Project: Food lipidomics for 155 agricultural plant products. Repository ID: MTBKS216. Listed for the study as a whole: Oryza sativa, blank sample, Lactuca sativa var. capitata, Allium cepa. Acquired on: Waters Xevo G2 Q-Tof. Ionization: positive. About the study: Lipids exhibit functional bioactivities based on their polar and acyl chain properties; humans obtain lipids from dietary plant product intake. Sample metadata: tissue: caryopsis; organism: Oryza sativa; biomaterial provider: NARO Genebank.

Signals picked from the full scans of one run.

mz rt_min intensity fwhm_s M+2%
153.091 5.15 7.4e2 12 -
267.156 5.15 6.8e2 12 -
109.100 5.15 6.6e2 15 -
428.375 5.15 6.3e2 12 -
691.509 5.17 6.1e2 6 -
269.244 5.19 9.6e2 12 -
399.342 5.19 8.6e2 12 -
788.597 5.19 7.1e2 11 -
201.114 5.21 7.7e2 20 -
226.186 5.21 7.5e2 6 -
251.190 5.23 1.1e3 22 -
213.144 5.23 7.4e2 13 -
167.110 5.23 7.3e2 9 -
314.276 5.26 8.4e2 8 -
246.173 5.26 6.8e2 12 -
195.107 5.26 6.5e2 16 -
102.092 5.26 5.9e2 20 -
188.958 5.30 1.6e3 75 -
157.082 5.30 7.3e2 14 -
338.281 5.30 7.2e2 11 -
260.146 5.30 7.0e2 12 -
679.591 5.34 1.5e3 8 -
706.598 5.34 1.5e3 8 -
752.634 5.34 1.3e3 7 -
694.604 5.34 8.1e2 10 -
425.412 5.34 6.4e2 13 -
193.147 5.37 1.0e3 35 -
675.510 5.37 1.0e3 5 -
724.595 5.37 9.6e2 6 -
274.167 5.37 7.7e2 18 -
245.225 5.37 6.9e2 5 -
239.129 5.40 6.8e2 12 -
639.445 5.41 1.1e3 4 -
625.545 5.41 7.6e2 7 -
167.105 5.42 8.3e2 10 -
760.594 5.42 6.6e2 6 -
190.958 5.43 1.5e3 75 -
371.318 5.43 1.1e3 12 -
157.086 5.43 6.6e2 5 -
271.155 5.43 6.5e2 8 -
